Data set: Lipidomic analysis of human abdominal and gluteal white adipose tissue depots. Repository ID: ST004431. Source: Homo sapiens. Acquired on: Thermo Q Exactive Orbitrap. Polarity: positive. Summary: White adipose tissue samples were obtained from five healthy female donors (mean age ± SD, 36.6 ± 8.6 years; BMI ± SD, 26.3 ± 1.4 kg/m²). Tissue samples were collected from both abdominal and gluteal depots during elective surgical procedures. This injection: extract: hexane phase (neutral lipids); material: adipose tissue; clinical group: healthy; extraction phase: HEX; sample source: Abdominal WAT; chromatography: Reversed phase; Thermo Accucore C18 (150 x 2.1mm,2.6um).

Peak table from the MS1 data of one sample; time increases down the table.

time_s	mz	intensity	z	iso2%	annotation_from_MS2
1125	896.7706	1.0e9	1	21	TG 54:6, C57H98O6 [M+NH4]+
1125	901.7254	3.2e7	1	20	C57H98O6 [M+Na]+
1125	849.6948	2.5e7	1	19	C53H94NaO6+
1125	844.8238	5.5e6	-	-
1125	917.7017	4.6e6	1	-
1125	865.6676	3.9e6	1	27
1128	894.7553	1.1e8	1	-
1128	896.6971	5.6e6	-	-
1128	969.7168	2.4e6	1	-
1130	946.7863	8.2e7	1	-
1130	888.7666	5.9e6	1	-	C55H98O7 [M+NH4]+
1130	899.7116	4.0e6	-	-
1130	951.7394	3.1e6	1	-
1133	853.7319	2.0e6	-	-
1135	870.7557	1.1e9	1	-	TG 52:5, C55H96O6 [M+NH4]+
1135	875.7104	3.7e7	1	-	C55H96O6 [M+Na]+
1135	908.7707	8.8e6	1	-	TG 55:7, C58H98O6 [M+NH4]+
1135	891.6863	5.3e6	1	26
1135	943.6982	2.3e6	1	-
1138	920.7709	2.2e8	1	-
1138	868.7402	7.2e7	1	-	TG 52:6, C55H94O6 [M+NH4]+
1138	925.7252	9.3e6	1	-
1138	972.8006	5.4e6	1	-	TG 60:10, C63H102O6 [M+NH4]+
1138	873.6962	3.0e6	1	-	C55H94NaO6+
1141	780.7090	1.1e8	1	16	TG 45:1, C48H90O6 [M+NH4]+
1141	785.6630	6.3e6	1	13	C48H90NaO6+
1143	832.7404	1.7e8	1	17	TG 49:3, C52H94O6 [M+NH4]+
1143	912.7622	1.8e6	1	-
1146	884.7709	8.0e7	1	21
1146	837.6947	8.0e6	1	15
1146	889.7263	3.7e6	1	19
1146	804.7800	2.3e6	1	-
1148	858.7559	1.9e8	1	19	TG 51:4, C54H96O6 [M+NH4]+
1148	806.7248	1.4e8	1	18	TG 47:2, C50H92O6 [M+NH4]+
1148	863.7112	9.3e6	1	18	C54H96O6 [M+Na]+
1148	811.6808	7.2e6	1	16	C50H92O6 [M+Na]+
1151	948.8018	9.6e7	1	24
1151	754.6931	3.9e7	1	14	TG 43:0, C46H88O6 [M+NH4]+
1151	934.7864	6.3e6	1	-	TG 57:8, C60H100O6 [M+NH4]+
1151	953.7556	3.9e6	1	29
1151	759.6499	2.2e6	1	-	C46H88NaO6+
1151	921.8301	1.9e6	-	-
1154	922.7865	4.0e8	1	22	TG 56:7, C59H100O6 [M+NH4]+
1154	927.7415	1.7e7	1	21
1154	943.7163	2.9e6	-	-
1156	910.7856	8.6e6	-	-	TG 55:6, C58H100O6 [M+NH4]+
1156	974.8177	3.7e6	-	-	TG 60:9, C63H104O6 [M+NH4]+
1156	919.6987	2.8e6	-	-
1159	851.7106	3.5e7	1	17	C53H96O6 [M+Na]+
1159	867.6825	3.9e6	1	-
1159	576.5085	2.6e6	-	-
1162	548.4763	1.8e6	-	-
1164	820.7406	1.5e9	1	17	TG 48:2, C51H94O6 [M+NH4]+
1164	825.6951	2.8e7	1	17	C51H94O6 [M+Na]+
1164	878.7288	1.6e7	1	-
1164	521.4576	8.6e6	1	5	C33H61O4+
1164	603.5353	3.2e6	1	-	C39H71O4+
1164	841.6675	3.0e6	1	-
1164	975.8210	2.0e6	-	-
1172	549.4884	7.0e6	1	-	C35H65O4+
1172	547.4735	5.0e6	-	-	C35H63O4+
1172	601.5194	4.8e6	1	-	C39H70O5 [M+H-H2O]+
1172	794.6629	3.0e6	-	-
1172	577.5206	2.6e6	1	-
1175	846.7559	1.9e9	1	18	TG 50:3, C53H96O6 [M+NH4]+
1175	898.7862	1.5e9	1	21	TG 54:5, C57H100O6 [M+NH4]+
1175	794.7247	6.8e8	1	15
1175	799.6785	9.7e6	1	-
1175	573.4887	3.4e6	-	-
1175	919.7175	2.3e6	-	-
1175	881.7604	2.0e6	-	-
1177	903.7419	1.7e7	1	-	C57H100O6 [M+Na]+
1177	898.7125	6.6e6	1	-
1177	495.4413	3.8e6	-	-	C31H60O5 [M+H-H2O]+
1177	829.7292	2.7e6	-	-	C53H97O6+
1182	873.7038	7.8e6	-	-
1182	575.5039	6.3e6	-	-	C37H67O4+
1182	872.6580	5.3e6	1	-
1185	872.7715	2.1e9	1	20
1185	768.7090	1.9e8	1	15
1185	948.8023	5.0e7	1	-
1185	523.4736	6.0e6	1	-	C33H63O4+
1185	599.5050	3.1e6	1	-
1188	872.8601	1.3e7	1	-
1188	872.8422	9.0e6	1	-
1188	893.7019	4.3e6	1	-
1188	773.6680	3.9e6	1	-
1188	855.7412	3.5e6	1	-
1190	872.7016	1.1e7	-	-
1190	806.7206	2.5e6	1	-	TG 47:2, C50H92O6 [M+NH4]+
1190	945.7099	2.0e6	-	-
1193	877.7262	3.4e7	1	-
1193	910.7874	1.0e7	1	-	TG 55:6, C58H100O6 [M+NH4]+
1195	922.7863	3.5e8	1	-
1195	927.7410	8.2e6	1	-
1201	834.7562	3.9e8	1	17	TG 49:2, C52H96O6 [M+NH4]+
1201	886.7864	2.3e8	1	20	TG 53:4, C56H100O6 [M+NH4]+
1201	839.7107	1.0e7	1	19
1201	891.7409	6.2e6	1	19
1201	780.7069	1.9e6	-	-	TG 45:1, C48H90O6 [M+NH4]+
